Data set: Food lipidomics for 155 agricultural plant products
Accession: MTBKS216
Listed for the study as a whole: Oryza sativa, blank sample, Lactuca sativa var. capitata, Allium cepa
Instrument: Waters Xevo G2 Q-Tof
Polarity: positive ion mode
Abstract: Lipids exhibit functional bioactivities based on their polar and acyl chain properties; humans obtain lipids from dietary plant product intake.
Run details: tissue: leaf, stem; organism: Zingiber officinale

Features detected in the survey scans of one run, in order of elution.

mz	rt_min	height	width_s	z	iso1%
1055.7461	6.86	4.0e2	5	-	-
1041.8118	6.86	3.8e2	1	-	-
697.4914	6.86	3.7e2	2	-	-
155.1189	6.86	3.6e2	3	-	-
682.6263	6.86	3.4e2	3	-	-
593.6266	6.86	1.5e3	3	-	-
1466.0129	6.86	1.1e3	3	-	-
906.2571	6.86	1.1e3	4	1	91
1076.8549	6.86	8.2e2	5	-	-
759.5679	6.86	7.8e2	3	-	-
147.9342	6.86	6.5e2	12	-	-
695.4612	6.86	5.2e2	2	-	-
806.5496	6.86	4.0e2	1	-	-
167.0365	6.86	3.5e2	5	-	-
1084.7948	6.86	3.4e2	1	-	-
894.5411	6.87	7.2e2	3	-	-
718.6788	6.87	5.2e2	1	-	-
1040.7751	6.87	1.5e3	5	-	-
169.1347	6.87	8.8e2	9	-	-
1010.8408	6.87	7.8e2	2	-	-
111.0940	6.87	6.0e2	5	-	-
128.1094	6.87	4.8e2	4	-	-
952.8513	6.87	4.7e2	1	-	-
909.2610	6.87	4.4e2	5	-	-
1049.8245	6.87	4.2e2	2	1	61
170.1321	6.88	1.2e3	8	-	-
884.7956	6.88	6.7e2	1	-	-
630.5700	6.88	6.1e2	5	-	-
712.5035	6.88	4.6e2	4	-	-
714.6438	6.88	4.6e2	3	-	-
692.5283	6.88	4.6e2	4	-	-
1083.8077	6.88	4.0e2	4	-	-
151.1239	6.88	3.8e2	11	-	-
575.5132	6.89	4.3e2	4	-	-
715.6544	6.89	4.0e2	4	-	-
427.3738	6.89	3.9e2	4	-	-
571.5103	6.89	7.0e2	5	-	-
114.0904	6.89	5.3e2	3	-	-
869.7070	6.89	5.2e2	2	-	-
885.7039	6.89	5.1e2	2	-	-
572.5120	6.89	4.6e2	3	-	-
952.8008	6.89	4.3e2	3	-	-
698.4841	6.89	3.7e2	5	-	-
935.7855	6.90	6.5e2	5	-	-
893.5131	6.90	5.6e2	5	-	-
296.2627	6.90	5.3e2	6	-	-
994.8519	6.90	4.9e2	5	-	-
713.4941	6.90	3.3e2	6	-	-
980.8257	6.91	1.0e3	3	-	-
878.7501	6.91	9.2e2	5	-	-
188.9589	6.91	7.4e2	26	-	-
934.7960	6.91	7.1e2	3	-	-
129.1027	6.91	6.1e2	4	-	-
874.7519	6.91	5.9e2	4	-	-
688.4922	6.91	5.9e2	3	-	-
574.5640	6.91	5.9e2	4	-	-
1076.8783	6.91	4.7e2	2	-	-
995.8346	6.91	3.4e2	5	-	-
892.7719	6.92	1.2e3	5	1	38
782.5637	6.92	8.9e2	13	-	-
575.5648	6.92	4.4e2	3	-	-
873.7139	6.92	3.8e2	5	-	-
719.4610	6.92	3.6e2	4	-	-
970.5258	6.92	3.3e2	2	-	-
866.6472	6.93	1.0e3	2	-	-
1008.8341	6.93	5.9e2	3	-	-
1011.8574	6.93	5.9e2	4	-	-
139.1257	6.93	4.9e2	4	-	-
832.7166	6.93	4.8e2	5	-	-
756.5380	6.93	4.4e2	4	-	-
750.6302	6.93	4.2e2	2	-	-
1062.8520	6.94	1.1e3	3	-	-
934.7670	6.94	7.0e2	5	-	-
1441.0042	6.94	4.5e2	8	1	87
1449.9890	6.95	1.5e3	4	-	-
870.6840	6.95	8.3e2	2	1	71
1470.0151	6.95	7.8e2	2	-	-
338.3462	6.95	7.2e2	1	-	-
995.8606	6.95	5.3e2	2	-	-
780.6653	6.95	4.3e2	3	-	-
786.5842	6.95	3.7e2	8	-	-
714.5089	6.95	1.5e3	24	1	43
872.6409	6.95	7.1e2	2	-	-
872.7225	6.95	7.1e2	3	-	-
866.7499	6.95	6.2e2	6	-	-
894.5556	6.95	4.5e2	4	-	-
1078.8367	6.95	4.2e2	1	-	-
392.2884	6.95	3.7e2	4	-	-
1035.8403	6.95	1.1e3	1	-	-
749.6136	6.95	7.0e2	3	-	-
644.5988	6.95	4.6e2	4	-	-
171.1439	6.95	3.8e2	2	-	-
1063.8562	6.95	3.8e2	6	-	-
756.5529	6.96	5.8e2	5	-	-
1066.7972	6.96	5.8e2	1	-	-
149.0284	6.96	4.5e2	2	-	-
1065.8179	6.96	4.5e2	2	-	-
885.6859	6.96	4.1e2	2	-	-
966.8157	6.96	3.8e2	4	-	-
912.7727	6.96	3.6e2	2	-	-
644.5840	6.96	3.4e2	3	-	-
874.7244	6.96	3.4e2	2	-	-
1472.9766	6.96	8.5e2	1	1	57
691.5128	6.96	7.3e2	3	-	-
519.5204	6.96	7.0e2	2	1	40
427.3797	6.96	5.7e2	3	-	-
188.9619	6.96	5.3e2	2	-	-
167.0369	6.96	4.4e2	5	-	-
149.9330	6.97	1.1e3	10	-	-
1469.9910	6.97	8.7e2	2	-	-
886.7302	6.97	6.9e2	11	-	-
1105.8471	6.97	5.3e2	2	-	-
1104.8691	6.97	4.9e2	2	-	-
1102.8942	6.97	3.5e2	3	-	-
393.2960	6.97	3.1e2	2	-	-
575.4991	6.97	1.4e3	1	-	-
716.5084	6.97	8.9e2	3	-	-
870.6998	6.97	8.3e2	2	-	-
1464.9690	6.97	3.3e2	5	-	-
1450.9975	6.98	1.5e3	4	-	-
599.5049	6.98	5.6e2	7	-	-
171.1506	6.98	5.2e2	4	-	-
770.6563	6.98	5.0e2	2	1	75
627.5866	6.98	4.0e2	2	-	-
128.1103	6.98	3.5e2	4	-	-
519.5131	6.98	9.3e2	5	-	-
536.4265	6.98	5.5e2	2	-	-
883.7947	6.98	3.6e2	1	-	-
1103.9157	6.98	3.4e2	2	-	-
812.6953	6.98	3.4e2	1	-	-
1450.9759	6.99	1.6e3	4	-	-
885.7170	6.99	1.5e3	2	-	-
125.1096	6.99	4.3e2	14	-	-
770.6873	6.99	4.0e2	2	-	-
984.8177	6.99	4.0e2	4	-	-
171.1556	6.99	3.8e2	2	-	-
580.4676	6.99	3.7e2	3	-	-
1105.8794	6.99	3.6e2	2	-	-
914.7666	6.99	5.6e2	1	-	-
1464.9932	6.99	3.9e2	5	-	-
886.6848	6.99	3.6e2	3	-	-
688.4975	6.99	3.3e2	2	-	-
751.6943	6.99	3.2e2	4	-	-
714.5046	6.99	1.2e3	2	-	-
673.4816	6.99	8.2e2	3	-	-
715.5175	6.99	6.9e2	4	-	-
848.2942	6.99	5.6e2	3	-	-
190.9592	6.99	5.3e2	3	-	-
748.5947	6.99	5.3e2	2	-	-
697.4785	6.99	4.8e2	3	-	-
1471.9675	7.00	1.2e3	7	-	-
846.2788	7.00	1.1e3	1	-	-
1451.0279	7.00	6.7e2	2	-	-
691.4981	7.00	5.8e2	3	-	-
712.4865	7.00	4.6e2	3	-	-
715.6515	7.00	4.4e2	2	-	-
721.6062	7.00	4.1e2	2	-	-
849.2806	7.00	3.8e2	2	-	-
786.5911	7.00	3.8e2	3	-	-
139.1227	7.00	4.4e2	3	-	-
1028.8317	7.00	3.5e2	3	-	-
114.0902	7.00	3.4e2	3	-	-
1060.8189	7.01	1.0e3	2	-	-
894.5484	7.01	4.9e2	2	-	-
759.5507	7.01	4.6e2	4	-	-
848.2671	7.01	3.6e2	3	-	-
856.5315	7.01	3.2e2	3	-	-
128.1069	7.01	4.8e2	5	-	-
760.5711	7.01	4.4e2	1	-	-
1078.8455	7.01	3.8e2	2	-	-
715.6735	7.01	3.1e2	1	-	-
750.6962	7.02	6.7e2	3	-	-
170.1311	7.02	6.6e2	3	-	-
575.5059	7.02	4.6e2	2	-	-
712.5040	7.02	3.9e2	2	-	-
782.5764	7.02	9.2e2	3	-	-
870.6928	7.02	7.8e2	2	-	-
883.8101	7.02	7.7e2	3	-	-
716.5280	7.02	5.3e2	2	-	-
580.4614	7.02	3.3e2	1	-	-
912.7339	7.02	3.3e2	3	-	-
1449.9840	7.03	1.1e3	6	-	-
714.6534	7.03	7.0e2	3	-	-
763.6853	7.03	6.3e2	2	-	-
684.6538	7.03	4.9e2	4	-	-
111.0917	7.03	4.5e2	8	-	-
873.5775	7.03	4.0e2	2	-	-
872.7014	7.03	4.7e2	4	-	-
936.8302	7.03	4.4e2	1	-	-
749.6220	7.04	6.2e2	5	-	-
1472.0129	7.04	5.2e2	3	1	45
1452.0131	7.04	5.1e2	2	-	-
915.7741	7.04	5.1e2	6	-	-
871.6767	7.04	5.1e2	2	-	-
552.4315	7.04	3.2e2	3	-	-
758.5740	7.04	1.6e3	7	-	-
764.7102	7.04	9.0e2	3	1	62
855.5128	7.04	8.3e2	2	1	86
727.6410	7.04	6.4e2	2	-	-
750.6330	7.04	4.8e2	2	-	-
780.5441	7.04	4.9e2	3	1	37
937.8601	7.04	3.7e2	4	-	-
1059.8074	7.04	3.5e2	2	-	-
857.5191	7.05	1.2e3	3	-	-
1468.9896	7.05	9.5e2	8	-	-
170.1291	7.05	7.6e2	2	-	-
688.4711	7.05	3.3e2	2	-	-
147.9329	7.05	8.4e2	15	-	-
748.6096	7.05	7.1e2	3	-	-
872.6500	7.05	6.4e2	2	-	-
599.5058	7.05	4.8e2	2	-	-
727.6250	7.05	4.3e2	3	-	-
884.8041	7.05	4.2e2	6	-	-
855.5522	7.05	4.2e2	4	-	-
536.4335	7.06	1.1e3	7	1	29
715.5070	7.06	7.2e2	10	-	-
748.6187	7.06	7.1e2	3	-	-
886.7192	7.06	6.1e2	3	-	-
912.7476	7.06	5.0e2	4	1	58
575.4960	7.06	5.0e2	7	-	-
155.1169	7.07	5.7e2	3	-	-
595.4930	7.07	4.1e2	3	-	-
1025.8293	7.07	3.3e2	3	-	-
595.4797	7.07	7.6e2	5	-	-
857.5082	7.07	7.3e2	2	-	-
1053.8789	7.07	4.6e2	3	-	-
1024.8455	7.07	3.9e2	5	-	-
1013.8040	7.07	3.7e2	4	-	-
207.1568	7.07	3.4e2	3	-	-
1052.8597	7.08	9.3e2	3	-	-
885.7311	7.08	8.6e2	1	-	-
691.5024	7.08	6.3e2	3	-	-
1051.8523	7.08	3.6e2	3	-	-
183.1517	7.08	4.6e2	5	-	-
170.1331	7.08	4.3e2	2	-	-
747.5969	7.08	3.4e2	4	-	-
392.2891	7.09	7.0e2	3	-	-
128.1087	7.09	6.2e2	1	-	-
697.4803	7.09	3.4e2	2	-	-
129.1059	7.09	3.2e2	2	-	-
171.1497	7.10	8.9e2	2	-	-
1032.7648	7.10	5.4e2	2	-	-
197.0806	7.10	1.1e3	2	-	-
759.5688	7.10	7.4e2	9	1	61
841.6893	7.10	6.6e2	2	-	-
893.5311	7.10	6.5e2	2	-	-
784.5810	7.10	4.5e2	3	-	-
873.5842	7.10	3.8e2	3	-	-
427.3846	7.10	3.5e2	2	-	-
635.6249	7.10	1.6e3	4	1	36
796.6397	7.10	1.3e3	5	-	-
903.5311	7.10	9.9e2	4	1	48
782.5646	7.10	8.2e2	4	-	-
901.5280	7.10	8.2e2	5	-	-
413.3728	7.10	7.3e2	4	-	-
279.1617	7.10	5.8e2	3	-	-
1017.7849	7.10	4.2e2	4	-	-
870.7220	7.10	3.7e2	3	-	-
716.5196	7.11	7.6e2	6	-	-
1081.8545	7.11	4.5e2	2	-	-
1051.8324	7.11	4.1e2	2	-	-
807.5675	7.11	3.3e2	3	-	-
888.7502	7.11	1.4e3	3	-	-
635.6395	7.11	1.3e3	4	-	-
656.5910	7.11	6.5e2	3	-	-
301.2175	7.11	4.4e2	8	-	-
699.6389	7.11	3.9e2	4	-	-
712.5006	7.11	3.7e2	5	-	-
151.1253	7.11	3.5e2	4	-	-
717.6717	7.12	1.4e3	2	1	35
1038.8541	7.12	8.6e2	3	-	-
594.4801	7.12	7.7e2	10	-	-
893.5430	7.12	7.6e2	5	-	-
656.6010	7.12	7.4e2	3	-	-
149.0250	7.12	6.4e2	10	-	-
749.6293	7.12	5.8e2	2	-	-
808.5425	7.12	5.1e2	2	-	-
536.4140	7.12	4.0e2	2	-	-
884.7942	7.12	3.2e2	5	-	-
751.6159	7.13	1.6e3	1	-	-
884.7086	7.13	1.1e3	4	-	-
796.5981	7.13	5.7e2	2	-	-
602.5515	7.13	5.7e2	4	-	-
688.4860	7.13	5.4e2	3	1	32
687.6359	7.13	4.3e2	2	-	-
913.7583	7.13	3.6e2	2	-	-
190.9586	7.13	7.0e2	3	-	-
672.6059	7.13	4.2e2	4	-	-
114.0887	7.13	4.1e2	2	-	-
627.5678	7.14	1.2e3	3	-	-
770.6913	7.14	9.4e2	1	-	-
690.6181	7.14	9.1e2	4	-	-
170.1361	7.14	5.2e2	7	-	-
826.6749	7.14	4.8e2	2	1	30
338.3480	7.14	3.9e2	3	-	-
692.5223	7.14	3.7e2	4	-	-
603.5626	7.14	3.1e2	5	-	-
690.5138	7.14	1.2e3	3	-	-
805.5391	7.14	5.8e2	4	-	-
789.4565	7.14	4.3e2	4	-	-
697.4704	7.14	3.7e2	3	-	-
700.5936	7.14	3.2e2	2	-	-
1443.0313	7.15	6.3e2	5	-	-
575.5052	7.15	5.4e2	4	-	-
931.7633	7.15	4.8e2	1	-	-
894.5282	7.15	4.6e2	4	-	-
397.3804	7.15	4.4e2	7	-	-
870.6801	7.15	3.6e2	6	-	-
807.5361	7.16	5.8e2	3	-	-
900.7510	7.16	5.4e2	3	-	-
171.1533	7.16	5.4e2	2	-	-
760.5776	7.16	5.2e2	8	-	-
167.0383	7.16	4.8e2	4	-	-
1043.8051	7.16	4.5e2	3	-	-
771.6918	7.16	4.5e2	5	-	-
687.6230	7.16	3.8e2	3	-	-
1078.8735	7.16	8.3e2	5	1	38
688.5006	7.16	4.2e2	4	-	-
1442.9695	7.16	4.2e2	2	-	-
111.0919	7.17	4.9e2	4	-	-
980.8444	7.17	3.1e2	2	-	-
1080.8624	7.17	1.1e3	1	-	-
1042.7954	7.17	9.2e2	3	1	48
1468.0010	7.17	8.0e2	3	-	-
809.6954	7.17	6.1e2	2	-	-
658.5991	7.17	5.8e2	2	-	-
691.5080	7.17	5.8e2	6	-	-
861.6871	7.17	3.7e2	4	-	-
714.5065	7.18	1.6e3	43	-	-
932.7552	7.18	1.5e3	4	-	-
671.6032	7.18	6.7e2	3	-	-
697.4834	7.18	4.2e2	4	-	-
155.1183	7.18	4.1e2	3	-	-
427.3715	7.18	3.6e2	2	-	-
960.7796	7.18	3.5e2	3	-	-
749.6327	7.18	6.9e2	3	-	-
1443.0015	7.18	6.7e2	6	1	106
139.1248	7.18	4.4e2	6	-	-
932.7678	7.19	1.4e3	3	-	-
918.7556	7.19	7.6e2	3	-	-
767.6858	7.19	6.4e2	2	-	-
338.3396	7.19	4.5e2	3	-	-
1006.8183	7.19	4.2e2	4	-	-
895.5409	7.19	3.4e2	4	-	-
1081.8749	7.19	8.5e2	3	-	-
919.7432	7.19	7.7e2	2	-	-
661.6243	7.19	6.2e2	2	-	-
861.7086	7.19	4.7e2	4	-	-
628.5844	7.19	3.4e2	2	-	-
1038.8513	7.20	1.3e3	2	-	-
687.6281	7.20	1.2e3	5	-	-
933.7529	7.20	6.3e2	3	-	-
766.6504	7.20	4.6e2	5	-	-
559.5477	7.20	3.7e2	2	-	-
1469.0095	7.20	1.7e3	4	1	81
690.5055	7.20	1.5e3	5	-	-
688.6262	7.20	9.6e2	3	-	-
1007.8213	7.20	4.3e2	3	-	-
884.7259	7.20	3.9e2	3	-	-
901.7206	7.20	3.9e2	2	-	-
894.5470	7.20	3.8e2	2	-	-
787.6028	7.20	3.2e2	3	-	-
859.5227	7.20	1.7e3	2	-	-
758.5684	7.20	1.4e3	10	-	-
782.5659	7.20	6.6e2	5	-	-
1006.7851	7.20	6.6e2	1	-	-
392.2903	7.20	4.3e2	4	-	-
1039.8352	7.20	4.3e2	3	-	-
912.7355	7.20	4.1e2	2	-	-
690.4943	7.21	1.4e3	2	-	-
688.6338	7.21	7.7e2	3	-	-
575.5002	7.21	6.2e2	3	-	-
626.5895	7.21	5.6e2	6	-	-
1442.9732	7.21	3.8e2	2	-	-
712.4896	7.21	3.7e2	3	-	-
871.6894	7.21	3.2e2	2	-	-
898.7193	7.21	1.3e3	7	-	-
913.7425	7.21	7.1e2	1	-	-
575.4878	7.21	4.7e2	2	-	-
808.6799	7.21	4.1e2	5	-	-
536.4291	7.22	1.0e3	6	-	-
626.5774	7.22	6.9e2	3	-	-
695.4489	7.22	5.3e2	2	-	-
1444.0166	7.22	5.0e2	2	-	-
599.4955	7.22	3.9e2	2	-	-
128.1077	7.22	5.3e2	12	-	-
1106.8709	7.22	4.8e2	5	-	-
1022.8462	7.22	4.6e2	4	-	-
872.6429	7.22	3.9e2	2	-	-
1107.8883	7.22	3.8e2	2	-	-
1010.7952	7.22	3.4e2	1	-	-
391.2842	7.23	1.4e3	22	-	-
576.5775	7.23	1.3e3	3	1	36
1063.8556	7.23	1.2e3	7	1	58
698.6581	7.23	1.1e3	3	1	32
298.2747	7.23	9.7e2	2	-	-
980.8265	7.23	9.1e2	1	-	-
427.3843	7.23	4.0e2	2	-	-
576.5665	7.24	1.0e3	3	1	47
870.6937	7.24	5.5e2	3	-	-
